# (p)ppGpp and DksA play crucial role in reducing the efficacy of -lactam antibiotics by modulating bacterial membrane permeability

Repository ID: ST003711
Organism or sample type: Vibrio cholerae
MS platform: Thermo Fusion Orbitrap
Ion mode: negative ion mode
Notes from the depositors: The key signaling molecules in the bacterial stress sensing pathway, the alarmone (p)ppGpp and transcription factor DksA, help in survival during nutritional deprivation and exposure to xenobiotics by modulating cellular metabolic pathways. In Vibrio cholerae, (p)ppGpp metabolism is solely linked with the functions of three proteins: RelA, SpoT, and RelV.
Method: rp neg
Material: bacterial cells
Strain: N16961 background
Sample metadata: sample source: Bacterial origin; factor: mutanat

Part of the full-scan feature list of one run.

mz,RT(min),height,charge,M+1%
103.9763,8.23,5.9e3,-,-
236.9993,8.23,5.6e3,-,-
275.0160,8.23,5.3e3,-,-
531.8836,8.26,1.7e4,-,-
207.0050,8.26,1.6e4,-,-
90.9955,8.26,1.1e4,-,-
302.9912,8.26,8.7e3,-,-
344.9115,8.26,8.3e3,-,-
193.0093,8.26,7.5e3,-,-
214.9534,8.26,6.9e3,-,-
136.9096,8.26,4.6e3,-,-
255.9220,8.29,1.9e4,-,-
148.9496,8.29,1.1e4,-,-
411.8814,8.29,1.1e4,-,-
340.8996,8.29,9.1e3,-,-
321.9968,8.29,8.5e3,-,-
229.0102,8.29,7.6e3,-,-
367.9067,8.29,7.4e3,-,-
185.0031,8.29,6.7e3,-,-
175.9687,8.32,1.9e4,-,-
334.9976,8.32,1.4e4,-,-
304.9141,8.32,1.1e4,-,-
181.9174,8.32,9.7e3,-,-
159.0073,8.32,8.8e3,-,-
462.8789,8.32,8.7e3,-,-
372.9017,8.32,8.5e3,-,-
282.9780,8.32,8.2e3,-,-
276.9241,8.32,7.3e3,-,-
172.9579,8.32,7.3e3,-,-
187.9344,8.32,7.2e3,-,-
192.9589,8.32,6.8e3,-,-
305.0070,8.32,6.6e3,-,-
198.9316,8.32,5.9e3,-,-
309.9969,8.35,2.8e4,-,-
168.0301,8.35,1.3e4,-,-
269.0056,8.35,8.5e3,-,-
198.9226,8.35,6.6e3,-,-
230.9000,8.35,6.4e3,-,-
444.8914,8.35,6.3e3,-,-
293.0068,8.38,3.1e4,-,-
255.0263,8.38,1.8e4,-,-
261.0167,8.38,1.2e4,-,-
393.9758,8.38,6.9e3,-,-
239.0113,8.38,6.7e3,-,-
387.1147,8.38,6.5e3,-,-
303.0275,8.38,6.2e3,-,-
185.9111,8.38,5.9e3,-,-
427.0046,8.38,5.6e3,-,-
356.9242,8.38,4.7e3,-,-
204.9894,8.41,2.7e4,-,-
208.9843,8.41,2.3e4,-,-
243.1239,8.41,1.5e4,-,-
206.9887,8.44,3.3e4,-,-
268.9852,8.44,3.2e4,-,-
170.9874,8.44,1.4e4,-,-
349.0132,8.44,1.2e4,-,-
233.0044,8.44,1.2e4,-,-
272.9805,8.44,1.2e4,-,-
332.9221,8.44,8.7e3,-,-
211.0977,8.44,6.6e3,-,-
463.8962,8.47,1.8e4,-,-
219.0051,8.47,8.6e3,-,-
347.0337,8.47,8.2e3,-,-
128.9496,8.47,7.1e3,-,-
228.9636,8.47,7.0e3,-,-
333.0183,8.49,2.0e4,-,-
301.0120,8.49,1.4e4,-,-
352.9880,8.49,1.4e4,-,-
185.0819,8.49,1.0e4,-,-
325.9883,8.49,1.0e4,-,-
262.9954,8.49,9.0e3,-,-
354.0031,8.49,8.9e3,-,-
554.8909,8.49,7.7e3,-,-
315.8778,8.49,6.0e3,-,-
190.9937,8.52,2.3e4,-,-
227.0113,8.52,1.8e4,-,-
360.2394,8.52,1.6e4,-,-
186.9988,8.52,1.3e4,-,-
292.0110,8.52,8.8e3,-,-
235.0200,8.52,7.3e3,-,-
319.0026,8.55,2.6e4,-,-
307.0025,8.55,2.3e4,-,-
274.9962,8.55,2.1e4,-,-
321.0183,8.55,1.3e4,-,-
205.0094,8.55,1.3e4,-,-
254.9899,8.55,9.8e3,-,-
363.0288,8.55,8.1e3,-,-
227.9669,8.55,6.2e3,-,-
304.9868,8.58,3.3e4,-,-
164.9272,8.58,3.0e4,-,-
232.9148,8.58,1.7e4,-,-
243.9563,8.58,1.7e4,-,-
413.0257,8.58,1.4e4,-,-
379.0037,8.58,1.2e4,-,-
385.8801,8.58,1.1e4,-,-
284.9248,8.58,9.0e3,-,-
277.0080,8.58,8.8e3,-,-
324.0126,8.58,7.6e3,-,-
345.0182,8.58,7.5e3,-,-
283.0213,8.58,7.0e3,-,-
199.0976,8.58,6.9e3,-,-
300.9915,8.61,3.1e4,-,-
395.9088,8.61,2.9e4,-,-
514.8935,8.61,2.6e4,-,-
215.9218,8.61,2.3e4,-,-
174.9987,8.61,1.7e4,-,-
325.0133,8.61,1.7e4,-,-
543.2133,8.61,1.7e4,-,-
300.9024,8.61,1.6e4,-,-
430.9284,8.61,1.3e4,-,-
253.0106,8.61,1.3e4,-,-
436.8773,8.61,1.3e4,-,-
287.0326,8.61,1.3e4,-,-
281.0057,8.61,9.6e3,-,-
248.9794,8.61,7.7e3,-,-
189.9315,8.61,6.3e3,-,-
327.9213,8.64,2.4e4,-,-
174.0019,8.64,2.2e4,-,-
240.9288,8.64,2.1e4,-,-
368.8898,8.64,1.9e4,-,-
582.8810,8.64,1.7e4,-,-
195.0050,8.64,1.5e4,-,-
527.8718,8.64,1.1e4,-,-
313.0122,8.64,1.0e4,-,-
257.9191,8.64,1.0e4,-,-
599.8712,8.64,9.8e3,-,-
486.9035,8.64,9.8e3,-,-
440.8892,8.64,8.5e3,-,-
298.8876,8.64,8.4e3,-,-
127.0011,8.64,7.1e3,-,-
317.9515,8.64,7.0e3,-,-
364.9879,8.64,6.7e3,-,-
316.8749,8.64,6.4e3,-,-
271.0012,8.67,2.9e4,-,-
323.9095,8.67,2.8e4,-,-
159.1026,8.67,2.4e4,-,-
152.0352,8.67,2.2e4,-,-
236.9957,8.67,2.0e4,-,-
265.0108,8.67,1.6e4,-,-
351.0449,8.67,1.6e4,-,-
311.9438,8.67,1.5e4,-,-
418.9160,8.67,1.4e4,-,-
309.0144,8.67,1.0e4,-,-
371.9934,8.67,9.1e3,-,-
412.8990,8.67,8.9e3,-,-
379.0401,8.67,8.2e3,-,-
343.9789,8.67,7.7e3,-,-
346.9975,8.67,7.7e3,-,-
386.0094,8.67,7.0e3,-,-
454.9974,8.67,6.7e3,-,-
257.0019,8.70,2.1e4,-,-
278.9912,8.70,1.9e4,-,-
263.0122,8.70,1.9e4,-,-
419.0162,8.70,7.7e3,-,-
329.0231,8.70,7.4e3,-,-
339.0089,8.73,2.7e4,-,-
252.9907,8.73,2.4e4,-,-
269.0020,8.73,2.3e4,-,-
294.9989,8.73,2.3e4,-,-
218.9888,8.73,2.0e4,-,-
445.0317,8.73,1.2e4,-,-
403.9995,8.73,1.0e4,-,-
284.9806,8.73,8.7e3,-,-
393.8940,8.73,8.4e3,-,-
299.0325,8.73,7.6e3,-,-
201.9061,8.73,6.0e3,-,-
369.0356,8.76,3.1e4,-,-
311.0134,8.76,3.0e4,-,-
260.9967,8.76,2.9e4,-,-
286.9762,8.76,2.8e4,-,-
383.0151,8.76,2.7e4,-,-
202.9937,8.76,2.1e4,-,-
342.0026,8.76,1.5e4,-,-
359.9988,8.76,1.2e4,-,-
477.0015,8.76,7.6e3,-,-
397.0307,8.79,1.5e4,-,-
159.9792,8.79,1.5e4,-,-
298.9966,8.79,1.3e4,-,-
363.0089,8.79,1.3e4,-,-
300.9685,8.79,1.2e4,-,-
335.0338,8.79,1.1e4,-,-
545.2290,8.79,9.2e3,-,-
159.0074,8.79,7.6e3,-,-
292.9870,8.82,3.0e4,-,-
342.9837,8.82,2.2e4,-,-
391.8969,8.82,2.0e4,-,-
365.0245,8.82,1.6e4,-,-
92.9278,8.82,1.4e4,-,-
279.1274,8.82,1.4e4,-,-
352.9123,8.82,1.2e4,-,-
200.9980,8.82,1.1e4,-,-
319.0387,8.85,1.9e4,-,-
285.0168,8.85,1.5e4,-,-
301.0077,8.85,1.4e4,-,-
312.9918,8.85,1.3e4,-,-
328.9039,8.85,1.1e4,-,-
475.0224,8.85,1.1e4,-,-
251.0114,8.85,1.1e4,-,-
289.0281,8.85,1.0e4,-,-
315.0276,8.85,9.6e3,-,-
650.8685,8.85,9.4e3,-,-
324.9931,8.88,2.6e4,-,-
223.0967,8.88,2.6e4,-,-
267.0063,8.88,2.3e4,-,-
327.0058,8.88,2.0e4,-,-
398.9900,8.88,2.0e4,-,-
255.0063,8.88,2.0e4,-,-
317.0230,8.88,2.0e4,-,-
331.0026,8.88,1.9e4,-,-
91.0143,8.88,1.5e4,-,-
349.0292,8.88,1.5e4,-,-
224.9792,8.88,1.4e4,-,-
269.0220,8.88,1.3e4,-,-
235.0001,8.88,1.3e4,-,-
504.8648,8.88,1.1e4,-,-
275.0123,8.88,9.3e3,-,-
374.9067,8.91,3.2e4,-,-
371.0151,8.91,2.5e4,-,-
243.0062,8.91,1.7e4,-,-
94.9948,8.91,1.6e4,-,-
578.8692,8.91,1.4e4,-,-
229.0094,8.91,1.4e4,-,-
402.9849,8.91,1.1e4,-,-
146.9874,8.91,8.3e3,-,-
283.0014,8.94,3.2e4,-,-
469.9131,8.94,2.9e4,-,-
343.0195,8.94,2.9e4,-,-
322.9774,8.94,2.7e4,-,-
250.9950,8.94,2.5e4,-,-
605.8882,8.94,1.1e4,-,-
377.0245,8.94,9.3e3,-,-
401.0418,8.97,2.2e4,-,-
463.0223,8.97,1.9e4,-,-
537.9007,8.97,1.9e4,-,-
220.9843,8.97,1.8e4,-,-
353.0246,8.97,1.7e4,-,-
459.8844,8.97,1.7e4,-,-
270.9813,8.97,1.5e4,-,-
396.8912,8.97,1.2e4,-,-
375.9852,8.97,1.2e4,-,-
325.0291,8.97,1.0e4,-,-
873.4908,8.97,9.4e3,-,-
249.0157,8.97,9.3e3,-,-
329.0232,8.97,8.7e3,-,-
274.9924,9.00,3.3e4,-,-
287.0125,9.00,3.2e4,-,-
389.0055,9.00,3.1e4,-,-
315.0075,9.00,2.6e4,-,-
442.8941,9.00,2.5e4,-,-
415.0213,9.00,2.4e4,-,-
348.9933,9.00,2.1e4,-,-
347.0136,9.00,2.0e4,-,-
366.9837,9.00,1.7e4,-,-
321.0144,9.00,1.4e4,-,-
297.0170,9.00,1.2e4,-,-
519.0097,9.00,1.2e4,-,-
266.9864,9.00,9.6e3,-,-
384.8624,9.00,9.1e3,-,-
364.8780,9.00,9.0e3,-,-
335.0137,9.03,3.2e4,-,-
344.9963,9.03,3.2e4,-,-
365.0042,9.03,3.0e4,-,-
421.0110,9.03,2.6e4,-,-
380.9994,9.03,2.0e4,-,-
318.9984,9.03,1.7e4,-,-
277.0112,9.03,1.0e4,-,-
228.9029,9.03,1.0e4,-,-
520.9104,9.06,3.3e4,-,-
339.0047,9.06,2.5e4,-,-
497.0240,9.06,2.3e4,-,-
481.0118,9.06,2.3e4,-,-
316.9869,9.06,2.0e4,-,-
254.9863,9.06,1.9e4,-,-
379.9312,9.06,1.7e4,-,-
236.9793,9.06,1.4e4,-,-
359.9932,9.06,1.2e4,-,-
409.0306,9.06,9.2e3,-,-
272.9968,9.09,3.1e4,-,-
162.9823,9.09,2.9e4,-,-
367.0199,9.09,2.5e4,-,-
510.8816,9.09,1.7e4,-,-
360.9744,9.09,1.2e4,-,-
258.9812,9.12,3.2e4,-,-
312.9903,9.12,2.7e4,-,-
214.9937,9.12,2.6e4,-,-
319.0186,9.12,2.6e4,-,-
307.0186,9.12,2.6e4,-,-
286.9923,9.12,2.5e4,-,-
417.1558,9.12,2.0e4,-,-
308.9164,9.12,1.9e4,-,-
292.9827,9.12,1.8e4,-,-
293.0027,9.12,1.6e4,-,-
360.9923,9.12,1.6e4,-,-
296.8905,9.12,1.5e4,-,-
375.0258,9.12,1.4e4,-,-
271.0175,9.12,1.4e4,-,-
429.0368,9.12,1.4e4,-,-
416.9808,9.12,1.3e4,-,-
383.0512,9.12,9.9e3,-,-
397.0103,9.15,2.9e4,-,-
433.0480,9.15,2.3e4,-,-
588.8980,9.15,2.1e4,-,-
299.0124,9.15,1.9e4,-,-
295.0018,9.15,1.8e4,-,-
427.0211,9.15,1.4e4,-,-
170.9442,9.15,1.3e4,-,-
230.9860,9.15,1.3e4,-,-
381.0356,9.15,1.3e4,-,-
415.0576,9.15,1.2e4,-,-
436.9868,9.18,3.0e4,-,-
296.9778,9.18,2.7e4,-,-
404.9806,9.18,2.5e4,-,-
399.0261,9.18,2.5e4,-,-
447.0273,9.18,2.3e4,-,-
445.0113,9.18,2.1e4,-,-
313.0084,9.18,1.8e4,-,-
479.0335,9.18,1.7e4,-,-
391.0200,9.18,1.6e4,-,-
435.0273,9.18,1.4e4,-,-
380.9993,9.21,1.7e4,-,-
280.9858,9.21,1.5e4,-,-
385.0308,9.21,1.4e4,-,-
461.0430,9.21,1.1e4,-,-
559.0408,9.21,1.0e4,-,-
345.0147,9.24,2.0e4,-,-
383.0142,9.24,1.9e4,-,-
431.0324,9.24,1.9e4,-,-
372.9743,9.24,1.6e4,-,-
465.0542,9.24,1.5e4,-,-
101.9336,9.24,1.4e4,-,-
527.0345,9.24,1.2e4,-,-
528.9943,9.24,9.7e3,-,-
453.0175,9.27,2.6e4,-,-
515.0510,9.27,2.1e4,-,-
403.0211,9.27,2.0e4,-,-
178.9937,9.27,1.5e4,-,-
339.0247,9.27,1.4e4,-,-
406.9958,9.30,3.2e4,-,-
157.0117,9.30,3.0e4,-,-
349.0088,9.30,1.9e4,-,-
425.0230,9.30,1.7e4,-,-
799.4539,9.30,1.1e4,-,-
483.0448,9.33,2.5e4,-,-
394.8910,9.33,2.3e4,-,-
529.0300,9.33,2.1e4,-,-
381.0151,9.33,2.0e4,-,-
461.0229,9.33,2.0e4,-,-
595.0215,9.33,1.8e4,-,-
312.9919,9.33,1.8e4,-,-
329.2336,9.33,1.8e4,-,-
359.0129,9.33,1.7e4,-,-
308.9779,9.33,1.5e4,-,-
363.0055,9.35,3.1e4,-,-
394.9944,9.35,2.9e4,-,-
393.0162,9.35,2.8e4,-,-
357.0154,9.35,2.6e4,-,-
377.0038,9.35,2.5e4,-,-
443.0132,9.35,2.4e4,-,-
463.0019,9.35,2.4e4,-,-
310.9932,9.35,2.1e4,-,-
409.0104,9.35,2.0e4,-,-
448.9870,9.35,1.9e4,-,-
369.0153,9.35,1.7e4,-,-
463.0384,9.35,1.7e4,-,-
411.0260,9.35,1.6e4,-,-
511.0395,9.35,1.5e4,-,-
389.0241,9.35,1.4e4,-,-
336.9892,9.35,1.4e4,-,-
428.9971,9.38,3.3e4,-,-
356.9955,9.38,3.3e4,-,-
533.0416,9.38,3.1e4,-,-
400.9854,9.38,3.1e4,-,-
290.9874,9.38,2.9e4,-,-
547.0207,9.38,2.8e4,-,-
429.0165,9.38,2.7e4,-,-
392.9806,9.38,2.6e4,-,-
362.9879,9.38,2.3e4,-,-
480.9925,9.38,2.2e4,-,-
424.9862,9.38,2.0e4,-,-
379.0197,9.38,2.0e4,-,-
467.0331,9.38,1.7e4,-,-
298.9762,9.38,1.6e4,-,-
459.0274,9.38,1.4e4,-,-
443.0321,9.38,1.2e4,-,-
332.9790,9.41,2.3e4,-,-
543.0458,9.41,1.8e4,-,-
406.9762,9.44,2.2e4,-,-
364.9849,9.47,2.8e4,-,-
454.9775,9.47,1.2e4,-,-
368.9792,9.50,2.8e4,-,-
480.3097,9.50,2.6e4,-,-
330.9992,9.50,2.5e4,-,-
401.0215,9.50,2.1e4,-,-
326.9035,9.50,2.0e4,-,-
457.0290,9.50,1.6e4,-,-
342.9795,9.50,1.3e4,-,-
399.0058,9.53,3.1e4,-,-
352.9840,9.53,3.0e4,-,-
380.9961,9.53,3.0e4,-,-
579.0271,9.53,2.9e4,-,-
